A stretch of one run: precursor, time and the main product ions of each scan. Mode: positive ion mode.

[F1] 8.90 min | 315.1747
#m/z, интенсивность
297.1715, 95
279.9790, 147
272.9709, 133
254.2495, 99
232.8152, 161
231.8924, 99
220.0756, 99
195.1172, 90
185.1263, 85
176.1537, 128
172.1239, 80
156.8920, 90
122.1070, 137
120.0898, 109
118.0718, 104
117.0676, 999
115.0436, 104
91.0533, 298

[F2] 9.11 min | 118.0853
#m/z, интенсивность
118.0854, 999
103.9538, 53

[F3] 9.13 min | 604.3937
#m/z, интенсивность
604.3926, 148
601.6620, 73
587.4904, 65
531.2181, 75
498.5891, 95
457.3479, 63
445.8156, 63
414.1344, 83
377.1556, 63
360.1510, 78
216.0605, 999
214.7737, 60
203.1409, 73
198.0543, 300
177.1266, 70
167.0825, 90
137.0636, 60
126.0292, 73

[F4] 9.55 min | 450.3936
#m/z, интенсивность
450.3885, 63
448.3002, 90
448.2625, 63
438.0301, 87
427.7361, 78
425.0154, 63
418.7616, 84
390.3446, 156
389.3346, 686
359.2643, 72
328.1886, 69
306.1248, 126
293.0509, 63
277.1812, 72
244.0810, 63
242.8585, 66
139.0711, 84
137.0579, 999

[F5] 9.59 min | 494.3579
#m/z, интенсивность
494.3652, 999
477.3642, 84
451.3736, 48
420.3428, 72
420.3135, 48
338.1004, 49
329.7486, 49
323.3500, 63
322.3469, 421
293.1584, 46
288.3141, 55
267.1538, 44
243.9540, 58
233.8499, 46
168.1049, 49
155.0089, 184
99.1022, 55
98.9831, 55

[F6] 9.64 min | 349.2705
#m/z, интенсивность
349.2688, 999
327.0966, 70
318.1798, 49
315.1570, 59
313.1949, 46
310.3560, 44
309.1395, 77
295.1967, 72
290.2509, 77
281.0941, 75
266.2524, 54
263.2397, 83
260.1680, 46
245.2209, 70
239.0455, 67
209.0900, 59
152.0697, 57
98.1043, 57

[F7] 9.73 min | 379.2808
#m/z, интенсивность
379.2792, 999
377.7725, 41
377.2745, 132
376.7734, 116
360.9017, 41
357.2283, 48
339.2177, 56
327.8894, 41
322.2127, 30
320.8032, 43
311.0557, 35
213.1031, 35
207.0359, 32
199.1482, 37
187.0035, 33
152.9697, 43
112.0266, 39
83.0856, 30

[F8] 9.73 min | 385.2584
#m/z, интенсивность
385.2575, 999
383.2777, 107
355.1923, 188
339.2906, 185
271.0927, 95
265.2472, 171
254.1307, 157
245.0285, 222
243.0241, 135
241.0184, 194
207.7868, 107
204.1418, 93
167.0344, 115
135.1067, 98
123.0452, 104
121.0979, 239
95.0894, 93
85.0990, 93

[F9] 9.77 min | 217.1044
#m/z, интенсивность
217.1039, 999
158.0109, 122
153.9435, 275
151.9381, 52
133.9195, 79

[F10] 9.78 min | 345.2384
#m/z, интенсивность
345.2360, 999
343.2617, 53
343.2335, 101
339.1529, 48
338.9274, 90
305.2461, 67
232.9747, 53
230.9718, 48
163.9077, 56
163.1534, 98
111.1154, 81
107.0828, 90
83.0844, 67

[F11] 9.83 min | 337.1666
#m/z, интенсивность
337.1666, 999
335.1773, 60
305.0934, 64
239.0474, 87
217.0460, 58
200.9917, 62
199.0240, 147
191.0349, 64
191.0040, 155
189.0052, 250
185.0150, 72
179.0322, 70
178.9945, 83
176.9956, 103
173.0333, 62
149.0174, 62
131.0702, 60
131.0024, 91

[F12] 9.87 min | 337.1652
#m/z, интенсивность
337.1666, 999
335.1580, 336
290.8869, 111
257.0732, 128
229.0480, 128
227.0347, 170
223.0245, 136
221.0019, 106
209.0726, 111
201.0037, 204
193.0319, 136
189.0033, 174
184.9774, 119
179.0404, 136
175.1080, 145
174.9939, 106
140.9840, 106
109.1022, 140

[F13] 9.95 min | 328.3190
#m/z, интенсивность
326.1686, 563
309.2764, 538
299.2553, 691
263.2416, 999
253.9119, 794
221.2303, 768
217.0767, 486
208.1178, 615
207.1354, 717
207.1159, 999
175.0978, 486
166.1156, 512
146.1741, 794
125.0480, 640
124.0867, 666
119.0837, 897
99.0416, 538
85.1010, 820

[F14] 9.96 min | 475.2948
#m/z, интенсивность
475.3010, 510
439.0244, 85
433.1224, 76
422.0459, 106
420.2386, 188
419.2379, 550
419.1261, 115
399.0090, 109
363.1725, 914
307.1102, 999
273.1251, 97
252.0433, 161
251.0476, 580
238.9248, 85
231.0704, 76
159.1125, 70
147.1140, 182
80.9489, 91

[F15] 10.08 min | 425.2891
#m/z, интенсивность
425.2889, 999
423.3543, 181
423.2487, 82
361.2016, 78
302.8137, 89
289.2064, 89
284.2612, 100
271.2580, 100
241.8291, 89
205.9230, 107
189.0891, 82
163.1414, 92
159.1158, 89
155.0076, 114
149.1019, 103
142.0899, 171
140.0549, 96
98.9861, 117

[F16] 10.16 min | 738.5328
#m/z, интенсивность
736.4804, 152
632.3569, 121
599.5025, 152
499.2910, 121
498.2864, 365
482.2791, 203
481.2777, 372
480.2798, 999
462.2659, 351
355.2680, 200
337.2484, 382
320.2520, 200
306.2833, 248
203.1769, 110
185.0766, 251
184.0733, 444
159.1169, 141
126.0213, 689

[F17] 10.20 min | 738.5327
#m/z, интенсивность
736.4609, 139
735.5197, 149
735.4391, 149
499.2915, 189
498.2931, 562
481.2735, 291
480.2757, 999
480.1077, 122
467.2042, 122
463.2702, 172
462.2678, 460
337.2661, 136
313.2769, 146
251.1777, 159
199.1462, 179
184.0730, 374
161.1335, 126
126.0233, 447

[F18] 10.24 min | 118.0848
#m/z, интенсивность
118.0860, 999
94.9325, 54

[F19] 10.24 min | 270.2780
#m/z, интенсивность
270.2760, 999
265.2453, 114
248.0011, 94
221.1481, 149
215.0157, 104
175.1104, 134
157.1807, 139
139.0695, 80
124.0827, 129
115.9625, 204
83.0834, 94

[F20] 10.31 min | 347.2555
#m/z, интенсивность
347.2546, 999
345.2839, 80
345.1631, 76
330.3145, 59
329.7276, 105
323.9184, 59
300.1270, 50
298.7951, 109
289.1682, 80
287.8427, 101
269.1517, 88
263.2367, 109
239.2395, 109
142.1535, 101
123.0439, 109

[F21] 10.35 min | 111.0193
#m/z, интенсивность
109.0179, 150
107.0087, 160
106.0144, 272
98.0076, 131
97.0095, 999
88.0047, 605
83.9967, 174

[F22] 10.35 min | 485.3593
#m/z, интенсивность
485.3636, 999
483.3149, 61
483.2553, 51
483.2170, 51
474.2056, 51
465.2655, 65
457.0705, 65
456.4095, 57
323.1395, 51
313.2697, 84
288.1406, 82
273.1138, 73
257.2511, 163
253.1492, 55
203.1379, 55
200.8580, 51
123.1132, 57
97.0980, 49

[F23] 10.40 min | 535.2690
#m/z, интенсивность
535.2703, 999
533.2391, 39
509.2878, 73
508.2549, 51
507.2809, 39
461.2302, 31
448.2264, 32
447.2503, 42
447.2130, 172
437.2600, 34
436.2599, 51
435.2553, 36
435.2170, 30
434.2383, 30
433.2402, 33
419.2276, 78
405.2035, 27
390.1858, 30

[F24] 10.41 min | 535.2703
#m/z, интенсивность
535.2695, 999
508.2398, 40
507.2760, 92
507.2293, 39
463.2827, 31
449.2391, 58
448.2233, 55
447.2183, 121
437.2668, 31
435.2523, 118
435.2215, 64
433.2034, 45
421.2410, 48
420.2370, 34
419.2151, 33
407.2194, 55
405.2079, 65
404.1998, 43

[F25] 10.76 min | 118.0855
#m/z, интенсивность
118.1216, 91
118.0855, 999
117.9816, 68
117.9590, 65
116.9620, 65

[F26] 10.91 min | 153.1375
#m/z, интенсивность
153.1359, 999
136.0767, 117
112.9422, 108

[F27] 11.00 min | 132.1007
#m/z, интенсивность
132.0994, 644
121.9632, 104
120.0118, 78
119.0182, 114
115.9651, 75
111.0195, 169
101.0093, 72
98.0091, 160
97.0068, 78
89.0016, 120
87.8772, 59
86.0948, 999

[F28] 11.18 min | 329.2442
#m/z, интенсивность
329.2410, 999
306.0936, 150
269.2886, 83
267.1218, 83
263.8893, 200
241.1358, 96
221.9264, 67
207.1246, 67
202.8692, 100
201.8906, 75
157.0866, 117
145.0645, 104
128.0481, 87
108.0781, 79
101.0744, 92

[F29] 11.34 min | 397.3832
#m/z, интенсивность
397.3872, 999
379.3121, 160
336.7403, 88
278.0189, 163
238.9949, 101
236.9908, 85
231.0659, 83
207.2160, 85
203.1792, 197
200.8582, 85
175.1456, 104
163.1472, 124
161.1261, 85
149.1340, 124
147.1202, 127
124.0856, 83
107.0864, 129
95.0849, 116

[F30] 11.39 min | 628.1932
#m/z, интенсивность
445.1219, 291
373.0951, 321
372.0961, 335
371.1010, 999
360.0299, 111
359.0248, 159
356.0658, 180
355.0690, 690
301.0631, 122
300.0590, 125
299.0611, 570
297.0798, 129
286.0090, 115
285.0105, 410
281.0521, 116
267.0004, 104
225.0421, 372
223.0616, 615

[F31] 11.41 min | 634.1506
#m/z, интенсивность
634.1442, 999
616.4681, 132
469.2786, 137
374.1001, 277
373.0985, 287
361.0242, 130
358.0684, 250
357.0747, 315
356.8470, 127
355.0711, 120
339.7442, 120
301.0765, 212
299.0810, 170
286.0055, 130
282.0480, 147
226.0623, 120
225.0513, 182
81.0655, 142

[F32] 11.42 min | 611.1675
#m/z, интенсивность
609.4744, 150
609.4028, 150
609.3404, 999
608.4543, 189
445.1164, 261
372.1054, 108
371.0995, 359
357.0642, 140
356.0702, 251
355.0665, 281
303.0121, 121
299.0624, 379
297.0844, 137
285.0138, 215
237.0064, 104
225.0459, 173
223.0652, 248
87.0439, 153

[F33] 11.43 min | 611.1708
#m/z, интенсивность
609.5614, 126
609.3361, 999
608.9271, 130
608.4670, 522
577.1355, 122
373.0791, 130
372.0896, 175
371.1049, 435
357.0645, 126
356.0681, 297
355.0691, 492
335.2566, 229
266.9978, 126
225.0626, 118
223.0640, 305
184.0704, 217
91.0631, 168
87.0311, 122

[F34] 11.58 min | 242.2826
#m/z, интенсивность
242.2790, 999
240.7408, 103
233.8933, 65
185.1883, 133
138.0628, 114
85.1033, 99

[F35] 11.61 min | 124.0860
#m/z, интенсивность
124.0860, 999
112.0107, 48

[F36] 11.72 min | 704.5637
#m/z, интенсивность
659.4497, 127
563.5193, 151
551.3245, 139
543.5178, 549
542.5710, 127
542.5150, 999
525.5073, 360
524.5033, 811
506.4911, 279
395.1787, 119
373.9760, 139
361.0271, 119
299.2681, 123
285.2398, 254
184.0725, 405
183.0435, 135
158.9831, 213
85.0996, 115

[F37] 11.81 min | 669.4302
#m/z, интенсивность
669.4257, 999
667.4538, 186
666.9482, 342
646.4290, 42
469.3114, 44
460.2758, 47
324.0942, 36
316.1984, 47
310.2785, 31
310.0086, 40
259.2398, 31
256.1358, 33
252.2618, 35
251.2709, 39
203.1310, 36
201.1561, 35
139.1148, 31
87.0418, 137

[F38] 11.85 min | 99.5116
#m/z, интенсивность
90.5032, 892
89.4996, 999

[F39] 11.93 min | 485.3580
#m/z, интенсивность
485.3634, 999
483.2323, 63
473.1476, 66
444.3973, 97
443.3174, 77
400.9806, 94
391.7379, 91
388.3515, 63
325.8886, 66
313.2741, 113
309.9918, 61
239.0849, 75
237.0906, 72
225.2191, 63
190.1152, 91
184.8843, 80
184.0709, 66
123.0409, 99

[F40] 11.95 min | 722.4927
#m/z, интенсивность
720.5834, 92
719.5771, 135
686.4401, 305
685.4384, 999
664.4595, 122
663.4473, 314
608.3993, 62
607.3937, 333
552.3262, 86
551.3268, 107
496.2714, 107
495.2618, 292
439.2024, 208
383.1372, 54
327.0750, 69
282.2831, 76
251.0411, 47
184.0695, 60

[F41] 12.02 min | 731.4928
#m/z, интенсивность
731.4899, 703
729.4568, 133
688.4485, 136
687.4437, 935
686.4357, 999
685.4297, 150
684.4083, 126
587.5233, 105
495.2570, 112
403.4028, 156
340.1943, 109
337.2679, 112
328.1792, 122
314.2812, 190
313.8318, 109
253.8392, 129
184.0729, 612
98.9866, 112

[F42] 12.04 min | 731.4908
#m/z, интенсивность
731.4882, 281
729.5454, 123
729.5109, 69
727.9641, 105
688.4467, 355
687.4392, 999
686.4412, 781
590.5568, 69
495.2641, 135
471.3096, 67
313.2677, 186
285.2523, 81
246.0775, 95
221.1538, 79
195.1161, 63
184.0731, 488
115.0605, 63
87.0446, 91

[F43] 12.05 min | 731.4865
#m/z, интенсивность
731.4872, 819
729.4990, 87
728.5004, 80
689.4481, 134
688.4469, 270
687.4396, 999
687.3553, 70
686.4387, 476
685.4313, 77
685.3345, 77
663.4720, 106
607.3884, 141
313.2678, 200
308.2985, 70
296.2750, 75
185.0791, 85
184.0734, 515
117.0884, 92

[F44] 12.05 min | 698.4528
#m/z, интенсивность
698.4512, 999
696.7436, 38
696.5581, 82
696.4744, 316
695.9763, 307
695.5347, 42
678.6256, 39
573.3358, 34
559.4741, 42
337.2094, 36
306.2769, 40
292.2607, 57
261.1761, 33
229.1428, 76
203.1188, 34
200.1203, 61
117.0926, 65
87.0436, 233

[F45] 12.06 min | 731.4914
#m/z, интенсивность
731.4849, 414
729.5155, 74
728.6132, 71
728.5187, 104
727.4775, 120
689.4499, 74
688.4410, 289
687.4418, 999
686.4362, 461
663.4592, 129
608.3870, 58
551.3319, 53
407.0781, 61
313.2737, 178
286.2337, 55
205.7823, 68
184.0727, 337
152.0541, 52

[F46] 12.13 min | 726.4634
#m/z, интенсивность
687.4416, 58
686.4393, 464
685.4349, 999
665.4614, 50
664.4555, 138
663.4495, 71
608.3998, 60
607.3917, 31
552.3253, 49
551.3263, 57
496.2704, 33
495.2613, 71
440.2077, 37
439.2007, 50
383.1384, 33

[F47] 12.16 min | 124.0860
#m/z, интенсивность
124.0864, 999
116.9706, 109

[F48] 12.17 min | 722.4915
#m/z, интенсивность
686.4406, 207
685.4340, 999
665.4489, 37
664.4592, 133
663.4550, 476
663.3857, 43
608.3932, 80
607.3936, 276
557.5269, 38
552.3281, 83
551.3274, 205
496.2756, 52
495.2674, 234
440.2094, 60
439.2008, 190
384.1414, 60
383.1407, 64
307.1129, 49

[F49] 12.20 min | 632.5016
#m/z, интенсивность
632.5032, 999
630.4714, 34
629.3097, 34
618.4681, 46
617.4733, 171
616.4702, 294
614.4681, 58
366.1996, 64
353.1975, 51
351.1808, 52
349.1860, 45
338.1757, 77
310.1355, 39
233.1820, 34
216.1381, 35
202.1171, 40
194.1270, 43
151.0762, 41

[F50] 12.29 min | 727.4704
#m/z, интенсивность
727.4703, 999
725.4943, 409
725.4410, 36
724.9880, 372
704.4700, 75
687.4440, 71
686.4424, 433
685.4334, 885
670.7621, 36
552.3358, 34
440.2013, 35
399.2251, 34
339.2859, 42
327.0806, 33
314.2821, 40
203.1284, 39
145.0869, 38
87.0431, 208

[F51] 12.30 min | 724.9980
#m/z, интенсивность
724.9901, 603
722.5213, 229
721.5085, 86
704.9713, 86
687.4423, 130
686.4453, 473
685.4330, 999
664.4572, 133
663.4555, 451
608.3951, 97
607.3969, 230
552.3215, 75
551.3277, 239
496.2635, 124
495.2672, 184
439.2075, 78
287.1829, 100
87.0433, 307

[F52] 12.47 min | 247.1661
#m/z, интенсивность
247.1637, 623
223.1434, 74
207.8568, 46
206.1390, 54
190.1046, 74
189.0965, 43
186.1143, 46
179.9749, 57
176.9906, 63
165.1098, 108
163.9662, 68
137.9662, 71
135.0807, 57
125.0847, 65
124.0867, 999
117.9491, 60
82.9440, 63
80.9519, 71

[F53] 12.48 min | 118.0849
#m/z, интенсивность
118.0849, 999
76.9328, 103

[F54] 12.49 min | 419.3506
#m/z, интенсивность
419.3513, 896
323.9713, 32
261.0876, 37
240.9771, 37
154.0571, 35
153.0535, 999
149.0214, 79
137.0595, 32
125.0591, 81

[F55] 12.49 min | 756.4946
#m/z, интенсивность
756.4932, 999
754.5836, 33
754.5192, 362
754.0174, 362
753.8687, 19
753.0231, 23
734.4960, 46
733.9914, 92
733.4905, 71
407.2991, 27
361.2641, 19
261.1720, 23
229.1466, 49
184.0712, 311
124.9981, 35
117.0889, 21
87.0438, 139
81.0316, 41

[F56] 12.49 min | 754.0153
#m/z, интенсивность
754.0143, 979
752.0365, 285
751.5349, 380
750.7596, 104
733.9892, 155
733.4822, 163
704.4718, 108
642.3860, 102
344.9138, 114
287.1860, 106
203.1255, 98
200.1224, 116
184.0717, 619
175.1291, 136
145.0847, 98
117.0864, 118
87.0436, 999
80.9463, 134

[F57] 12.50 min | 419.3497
#m/z, интенсивность
419.3511, 634
417.3704, 32
417.2480, 44
385.2789, 42
366.1708, 34
154.0576, 38
153.0540, 999
123.0414, 49

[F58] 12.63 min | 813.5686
#m/z, интенсивность
813.5657, 999
811.6431, 70
773.5297, 45
553.5368, 125
552.5239, 250
537.2656, 77
536.2754, 353
535.2704, 871
534.2657, 173
507.2774, 153
480.2777, 92
461.2330, 44
442.5399, 44
433.2061, 80
307.1421, 44
306.2885, 58
184.0718, 233
101.0985, 47

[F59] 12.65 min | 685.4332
#m/z, интенсивность
685.4417, 999
683.3931, 97
683.3290, 111
682.6320, 130
664.6338, 125
644.4276, 116
545.4590, 224
523.4940, 169
436.2823, 102
423.9417, 91
316.1978, 89
302.3061, 89
281.8479, 89
280.2679, 108
182.0222, 111
164.0060, 288
149.1367, 100
120.9655, 177

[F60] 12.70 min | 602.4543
#m/z, интенсивность
602.4562, 999
600.5656, 59
517.3566, 44
516.3392, 110
502.3265, 50
476.2928, 46
474.2878, 39
446.2650, 68
376.1885, 85
366.2649, 68
363.1864, 39
348.1595, 85
323.1479, 96
322.1462, 56
213.0105, 61
203.1802, 75
200.1273, 39
191.1761, 39

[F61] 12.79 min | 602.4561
#m/z, интенсивность
602.4566, 999
517.3587, 43
516.3488, 74
502.3301, 72
446.2661, 79
432.2549, 54
404.2174, 88
391.2178, 51
349.1603, 42
348.1620, 71
334.1315, 49
324.1487, 35
323.1530, 141
322.1447, 80
321.1324, 48
204.1000, 145
188.1084, 36
173.0812, 47

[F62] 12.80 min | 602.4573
#m/z, интенсивность
602.4561, 999
600.4691, 60
572.4108, 48
544.3750, 36
516.3503, 42
502.3296, 66
474.2997, 86
432.2501, 48
404.2253, 47
391.2147, 38
376.1917, 58
348.1576, 87
334.1434, 39
323.1479, 77
322.1447, 63
204.1047, 62
175.1073, 52
173.0833, 59

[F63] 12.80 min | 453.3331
#m/z, интенсивность
453.3306, 999
451.2231, 92
415.1395, 64
355.8606, 99
331.1843, 97
270.3136, 57
268.1442, 50
233.8623, 64
211.0733, 57
205.0444, 102
188.0265, 85
187.0356, 772
185.1370, 52
183.0777, 57
137.0567, 68
130.0718, 66
127.0220, 80
100.1098, 80

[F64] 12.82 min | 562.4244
#m/z, интенсивность
562.4241, 999
560.3821, 99
559.3779, 125
548.4009, 56
547.4026, 73
448.2858, 74
434.2681, 48
392.2197, 56
378.2000, 133
364.1896, 77
350.1772, 60
323.1455, 46
322.1423, 91
309.1280, 96
308.1261, 232
295.1140, 117
294.1111, 114
280.0946, 52

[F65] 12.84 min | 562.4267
#m/z, интенсивность
562.4246, 999
560.3704, 251
559.5288, 164
559.3762, 406
543.4894, 116
515.3203, 216
504.3455, 113
476.3107, 126
392.2158, 177
368.7722, 135
350.1671, 122
325.3216, 171
310.3123, 229
309.1299, 261
308.1188, 126
294.1108, 261
282.2861, 148
194.8724, 110

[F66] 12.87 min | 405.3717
#m/z, интенсивность
405.3723, 999
401.9370, 25
390.3511, 26
389.2534, 26
389.1757, 26
346.2348, 26
327.2780, 42
291.1566, 30
249.1782, 26
229.1943, 33
225.0388, 33
201.1189, 28
192.9241, 30
177.0869, 32
175.1482, 37
148.1167, 24
111.0433, 46
85.0996, 45

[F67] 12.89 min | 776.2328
#m/z, интенсивность
538.5214, 718
521.5027, 467
520.5092, 843
446.1229, 515
445.1210, 801
372.1020, 550
371.1029, 999
359.0224, 485
355.0710, 557
341.0198, 490
300.0591, 479
299.0572, 544
297.0851, 574
285.0110, 431
284.2927, 473
229.1408, 479
225.0431, 508
223.0636, 718

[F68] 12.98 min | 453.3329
#m/z, интенсивность
453.3334, 999
188.0401, 54
187.0361, 700
187.0090, 31

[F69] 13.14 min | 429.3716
#m/z, интенсивность
429.3672, 999
427.3057, 357
427.1522, 45
410.3362, 58
205.1254, 76
198.0775, 60
183.1233, 61
178.1295, 56
177.0896, 142
175.1149, 60
165.0891, 367
164.1069, 46
163.1097, 104
149.0975, 79
139.0768, 45
137.0949, 134
105.0391, 53
84.0488, 61

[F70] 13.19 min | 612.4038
#m/z, интенсивность
612.4010, 999
610.5040, 87
610.3308, 201
609.3286, 288
585.4106, 225
584.4153, 538
569.3757, 154
309.1341, 76
204.1009, 80
176.0696, 158
175.1537, 145
175.0736, 78
173.0948, 136
161.0858, 80
160.0776, 103
138.1321, 80
135.0786, 201
87.0439, 183

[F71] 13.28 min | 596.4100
#m/z, интенсивность
596.4073, 999
594.6066, 94
593.8983, 63
593.6005, 66
513.3152, 103
512.3103, 199
445.2624, 120
444.2496, 74
390.2053, 65
377.1945, 66
363.1777, 79
348.1600, 96
334.1423, 90
323.1532, 150
322.1447, 114
321.1418, 72
204.1013, 766
173.0902, 84

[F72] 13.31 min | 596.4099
#m/z, интенсивность
596.4067, 999
513.3183, 144
512.3114, 340
445.2654, 65
378.2063, 81
377.1905, 56
362.1800, 62
360.1929, 64
348.1601, 118
334.1447, 54
324.1528, 82
323.1532, 125
322.1453, 137
310.3107, 101
205.1071, 90
204.1008, 832
188.1075, 67
93.0686, 83

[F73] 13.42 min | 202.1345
#m/z, интенсивность
202.1343, 247
161.9638, 102
154.9624, 120
150.9810, 98
135.9886, 109
133.9754, 87
123.1064, 84
121.0489, 40
120.0568, 999
82.9399, 80

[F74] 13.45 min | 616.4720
#m/z, интенсивность
616.4745, 999
614.4268, 41
613.5037, 43
613.3127, 33
587.4244, 45
586.4144, 35
489.3279, 32
418.2325, 45
405.2249, 40
363.1764, 47
362.1785, 59
353.1809, 37
337.1654, 37
204.1007, 41
189.0775, 50
186.0852, 32
149.0945, 151
135.1071, 32

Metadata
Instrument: maXis
Study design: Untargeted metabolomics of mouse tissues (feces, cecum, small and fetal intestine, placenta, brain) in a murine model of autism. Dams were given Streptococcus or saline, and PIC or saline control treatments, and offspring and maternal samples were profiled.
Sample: run type: pooled QC
Data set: CalTech murine model autism study
Tags: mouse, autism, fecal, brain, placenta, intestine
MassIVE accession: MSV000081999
